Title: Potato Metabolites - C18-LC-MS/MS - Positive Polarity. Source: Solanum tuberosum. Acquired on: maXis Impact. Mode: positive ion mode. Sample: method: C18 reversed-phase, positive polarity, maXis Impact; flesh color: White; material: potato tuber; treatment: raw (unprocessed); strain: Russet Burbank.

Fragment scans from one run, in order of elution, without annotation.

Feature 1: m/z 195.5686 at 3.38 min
96.0458 7
99.0567 14
104.0489 11
105.0415 8
106.0473 44
107.0538 7
112.0452 11
113.0544 100
117.0566 7
118.0444 7
119.0584 8
122.0600 16
127.0618 22
130.0629 7
134.0609 12
150.0527 7
154.0653 24
155.0732 19
161.0713 10
166.0621 7
167.0706 8
168.0804 11
169.0849 7
180.0800 17
181.0802 8
183.0675 27
184.0747 16
194.0581 8

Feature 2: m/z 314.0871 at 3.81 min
97.0287 5
97.0630 3
98.9844 5
99.0457 5
109.0505 4
110.0370 8
110.0698 12
116.0697 3
119.0334 6
120.0839 3
125.0498 3
135.0301 41
136.0620 78
137.0583 3
146.0644 3
152.0567 100
153.0426 8
153.0570 8
154.0489 2
154.0630 4
188.0582 3
193.1696 3
197.0607 3
220.1201 3
266.1869 9
267.1886 3
294.1760 3
312.1890 4

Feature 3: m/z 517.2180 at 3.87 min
144.0811 100
145.0834 11
171.0915 2
173.1063 2
188.0709 1
217.0973 62
218.0997 11
219.1029 2

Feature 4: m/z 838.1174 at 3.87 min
144.0807 18
145.0833 3
173.1074 1
217.0974 36
218.0999 4
477.9906 1
540.0048 1
622.0284 100
623.0299 16
624.0315 2

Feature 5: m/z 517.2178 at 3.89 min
112.0351 3
130.0639 4
144.0809 100
145.0827 17
146.0322 2
147.0688 3
151.0703 3
163.0400 3
164.0381 3
171.0895 5
176.0408 2
176.0725 2
188.0692 5
199.1424 4
215.0897 3
217.0967 54
218.1000 15
238.0835 3
240.0819 2
252.0517 2
268.0953 3
335.1160 3
337.0089 3
342.1336 2
351.0731 2
429.0301 3
474.2765 3
476.2011 3

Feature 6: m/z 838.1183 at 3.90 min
101.0743 1
118.0833 1
129.9008 1
144.0813 18
144.1137 1
145.0847 5
171.0960 1
173.1057 2
200.0676 1
217.0964 38
217.1768 1
218.0992 6
219.0993 1
485.1329 1
532.0875 1
540.0082 3
558.0207 1
589.2916 1
621.5934 1
622.0286 100
622.1920 1
622.5505 1
623.0302 16
623.3132 1
624.0269 2
642.1045 1
669.5536 1

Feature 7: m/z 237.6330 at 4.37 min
77.0399 3
84.0810 5
91.0555 4
103.0509 3
105.0322 6
108.0514 3
112.1124 3
114.0901 2
119.0337 2
122.0814 2
122.9085 3
123.0439 100
123.0830 2
124.0469 11
124.0777 3
129.1043 3
129.1382 2
136.9233 3
137.0614 5
143.1274 3
152.1451 2
164.0738 3
165.0573 10
165.1222 3
166.0612 3
170.9211 3
222.1117 12
236.1232 5

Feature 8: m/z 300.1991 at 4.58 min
84.0795 12
86.1002 9
87.0991 8
99.0425 18
102.0301 12
102.0900 41
105.0773 9
114.0562 10
115.0409 11
115.0599 11
119.0500 11
123.1158 33
124.1206 14
132.0822 10
145.0477 43
147.0383 9
157.0350 12
159.0070 9
159.0634 14
159.0927 28
160.0945 9
184.1252 9
184.1834 10
193.1373 14
202.1071 100
216.1225 21
242.1351 16
284.1869 13

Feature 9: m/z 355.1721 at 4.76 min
79.0582 11
94.0658 11
107.0822 9
117.0682 14
119.0847 12
121.1036 8
125.1098 9
129.1044 9
131.0456 8
144.0066 8
144.9554 8
148.1157 11
151.0924 8
163.0351 13
167.0801 9
177.0958 8
185.0396 8
185.0626 8
187.0741 18
187.1431 13
195.1033 17
201.0525 12
226.0864 9
238.0849 11
293.1877 11
311.0640 8
326.0890 8
355.1724 100

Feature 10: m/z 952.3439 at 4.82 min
85.0262 4
127.0393 3
129.0545 8
142.0874 8
145.0267 4
147.0434 44
147.0664 9
148.0467 4
160.0973 9
177.0551 100
178.0571 12
202.1040 4
250.1070 8
261.0686 3
291.0892 3
309.0925 7
321.0960 8
322.1028 3
339.1064 41
340.1090 6
468.1821 8
485.1626 35
485.3000 3
486.1682 7
487.1753 3
631.1990 4
934.3355 3
952.3443 10

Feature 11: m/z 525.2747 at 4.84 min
86.0981 15
120.0802 100
136.0772 18
155.0783 12
158.0885 12
173.0903 13
175.1188 31
177.0687 13
183.1478 16
191.1172 57
195.1136 12
201.0830 14
202.0829 12
212.1461 13
219.1128 51
222.1123 19
233.1303 16
247.1096 14
270.1636 26
270.1898 12
285.1949 15
348.1546 15
382.2434 22
383.2237 12
425.2529 12
442.2755 35
479.2902 13
522.3050 13

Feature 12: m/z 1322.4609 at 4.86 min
116.0697 12
142.0860 15
145.0249 12
160.0961 58
177.0542 100
177.1031 13
178.0549 23
195.0645 14
229.1583 11
261.0646 11
322.1501 22
323.1591 12
339.1069 33
340.1112 21
466.1841 13
484.2092 12
485.1973 11
485.2737 11
516.1655 13
564.8242 11
775.7200 12
907.8577 11
976.3177 11
1014.0103 12
1190.0955 11
1204.6541 14
1209.5243 13
1322.4664 23

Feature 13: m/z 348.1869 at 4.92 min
84.0824 1
91.0532 1
100.0756 3
105.0329 1
112.1127 4
117.0347 1
119.0478 1
123.0442 100
123.0866 1
124.0474 9
125.0479 1
129.1380 4
137.0583 7
165.0540 17
166.0573 2
221.1310 1
222.1124 66
223.1157 7
224.1153 1
293.1860 19
294.1879 6
310.2136 1

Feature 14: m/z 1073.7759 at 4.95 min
169.1347 17
175.1189 14
197.1281 11
201.0848 9
229.1136 9
353.1440 18
371.1531 36
376.2436 57
376.7457 42
389.1667 10
470.2265 15
484.3203 40
485.3265 14
555.3621 26
556.3582 13
751.4804 100
752.4835 36
753.4866 18
822.5175 13
855.4183 18
855.9185 10
879.5397 37
880.5466 20
914.4634 12
978.4907 11
980.5898 13
981.5833 12
1073.7706 23

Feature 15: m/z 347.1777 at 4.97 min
89.0408 6
107.0534 6
110.0733 4
112.1099 9
117.0332 10
123.0429 36
124.0502 10
135.0440 19
136.0469 4
136.0739 5
145.0286 15
147.0401 6
151.0508 4
157.1048 4
163.0008 4
163.0391 79
164.0413 10
165.0551 15
166.0546 4
183.0323 4
220.1029 4
222.1127 100
223.1156 12
251.1498 4
254.0825 6
284.1292 4
293.1858 19
294.1896 5

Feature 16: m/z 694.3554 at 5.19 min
123.0428 8
136.0752 8
221.1312 6
222.1120 90
223.1146 13
292.1774 6
292.6825 4
293.1859 27
294.1840 8
382.1289 4
457.2374 5
457.7305 10
458.2272 4
493.2684 13
493.7695 8
494.2657 6
513.3087 4
531.3235 13
575.2845 5
603.3239 6
603.8183 4
612.3312 5
612.8426 4
622.0386 5
685.8389 7
692.3442 5
692.8437 5
694.3556 100

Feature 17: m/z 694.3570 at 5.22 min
112.1159 5
123.0430 7
129.1398 5
163.0374 4
165.0540 8
197.1265 4
221.1294 5
222.1123 97
223.1155 17
236.1299 5
246.1114 4
293.1857 28
294.1870 6
375.7068 4
407.6967 3
457.7267 9
458.2293 8
458.7400 3
493.2671 8
493.7744 9
531.3138 6
603.3281 4
603.8212 5
612.3298 8
612.8370 4
686.8497 3
692.3474 7
694.3544 100

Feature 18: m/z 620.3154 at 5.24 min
125.9921 7
168.0026 6
269.9414 13
274.9311 7
287.9464 7
289.9431 10
290.9288 7
291.9408 6
331.9547 13
333.9492 7
349.9582 6
351.9618 10
353.9535 8
354.9396 5
373.9625 11
391.9739 8
393.9696 21
395.9657 8
413.9756 13
415.9744 16
455.9891 22
457.9804 8
475.9925 22
477.9879 46
478.9875 7
540.0054 100
541.0087 12
558.0148 40

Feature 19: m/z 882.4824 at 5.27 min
102.0555 2
111.0733 1
129.1011 1
131.0523 1
136.0754 1
159.0892 2
169.1362 1
199.0668 1
199.1078 1
212.1019 1
227.1004 1
256.1053 1
298.1332 1
298.1793 1
311.1866 1
312.2186 1
410.2390 1
532.5096 1
542.2697 1
567.2949 1
587.0445 1
597.2909 1
739.0593 1
789.1061 1
796.2997 1
880.2640 1
880.4328 1
882.4815 100

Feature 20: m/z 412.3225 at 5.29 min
121.0844 9
123.0432 8
130.0618 11
132.0535 10
132.0992 7
142.0945 7
143.0608 9
144.0876 9
147.0624 8
151.1094 8
153.0637 9
160.0668 8
162.1353 8
165.1273 10
166.0843 7
176.9733 9
180.1003 9
182.0991 13
200.9819 7
209.1274 8
222.1162 9
223.1216 7
227.1099 8
238.8542 7
241.1292 8
289.1790 7
293.1739 7
412.3200 100

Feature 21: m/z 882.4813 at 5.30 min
102.0510 4
129.1005 6
133.1066 4
136.0769 6
145.0990 3
150.0578 4
159.0997 4
166.0675 4
175.0345 4
212.0763 4
217.0852 6
227.1078 4
229.1219 6
325.1034 4
435.1817 4
453.2267 4
655.4694 4
702.3388 5
720.3467 5
720.6669 4
826.3546 5
860.5789 4
866.3807 5
878.5265 4
879.4208 4
880.4559 7
880.4791 5
882.4822 100

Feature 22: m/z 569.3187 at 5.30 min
86.0966 16
106.0701 16
111.0984 17
118.0638 14
120.0770 21
125.0986 15
129.1008 22
136.0647 15
149.0724 32
167.0861 19
167.1211 14
183.1401 17
197.1268 26
214.1127 14
214.1459 14
217.1195 100
221.1299 21
225.1214 20
243.1353 34
244.0950 22
260.1052 15
261.1610 27
328.2221 16
330.1948 16
356.2173 27
423.1871 14
437.1152 15
569.3132 21

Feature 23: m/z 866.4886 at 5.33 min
84.0800 1
159.0910 1
412.3118 1
509.1329 1
614.3028 1
806.7585 1
864.4714 1
866.4888 100

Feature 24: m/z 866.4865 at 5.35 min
76.0413 8
88.0424 10
110.0696 13
111.0795 12
117.0613 10
129.1014 14
145.0462 12
159.0914 8
185.1700 13
228.1327 10
232.1111 9
311.1705 9
324.1201 9
340.1539 10
343.1602 10
377.1474 11
385.2547 8
407.2992 9
426.1518 12
438.2021 8
515.6859 9
563.2201 11
764.4517 11
812.6934 9
852.5364 14
860.5494 10
863.4598 10
866.4803 100

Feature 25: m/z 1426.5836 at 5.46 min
110.0722 33
111.0669 14
164.0867 13
349.1608 31
377.1598 55
420.2155 19
435.2275 13
448.1854 50
563.2213 83
564.2187 24
773.3528 16
1070.1945 16
1231.3423 14
1334.8219 14
1359.5750 17
1362.4889 14
1391.9598 17
1392.1230 14
1401.3696 14
1413.4663 13
1413.6010 13
1417.2589 14
1420.5498 15
1420.8901 14
1422.4061 13
1423.2891 13
1424.5291 16
1426.5786 100

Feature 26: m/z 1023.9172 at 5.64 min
110.0719 44
120.0794 13
130.0642 18
136.0727 12
159.0904 29
160.0936 11
176.0834 13
183.1481 15
221.1024 66
222.1042 12
233.1300 11
249.0971 100
250.1011 17
281.1507 10
292.1451 9
309.1558 10
318.1455 11
320.1378 31
378.2034 12
435.1604 65
435.2253 12
436.1641 17
532.2118 11
1019.1788 10
1019.4124 12
1019.6676 12
1019.9158 10
1023.9233 49

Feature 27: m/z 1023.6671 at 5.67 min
104.0546 14
110.0702 29
118.0639 13
118.0913 16
120.0793 27
127.0865 30
130.0629 19
155.0793 13
159.0910 66
166.0614 16
176.0861 16
204.0796 14
221.1025 76
222.1092 33
249.0980 100
251.1030 15
284.1110 14
292.1385 17
320.1315 29
378.2032 13
435.1603 57
436.1614 13
983.1924 14
983.6687 14
1009.1132 13
1018.9154 14
1019.4135 19
1023.6720 81

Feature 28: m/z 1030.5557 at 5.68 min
86.0981 11
118.0877 9
120.0795 10
144.0734 8
156.0896 8
159.0898 8
181.1158 10
185.0762 8
221.1034 11
261.1335 9
263.1375 9
337.1138 8
357.2698 8
384.2437 9
415.1825 8
429.2446 10
435.1572 8
442.2562 9
448.1759 9
563.2184 8
726.2938 9
792.2431 8
824.6813 9
895.0403 9
938.7598 10
984.1892 13
1026.2157 10
1030.5538 100

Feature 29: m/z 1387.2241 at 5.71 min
110.0735 20
130.0665 16
155.0789 14
261.1187 15
272.9485 16
318.1475 27
347.2908 16
349.1618 33
360.1908 19
377.1573 47
378.1570 15
389.2164 26
418.2172 17
420.2116 19
448.1874 39
449.1904 14
563.2215 100
564.2211 30
1192.9773 20
1330.2061 18
1362.9016 16
1363.2037 18
1363.5227 16
1375.4799 14
1376.1985 17
1382.5574 18
1383.2678 16
1387.2223 32

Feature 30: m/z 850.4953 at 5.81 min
850.4948 100
850.6859 1
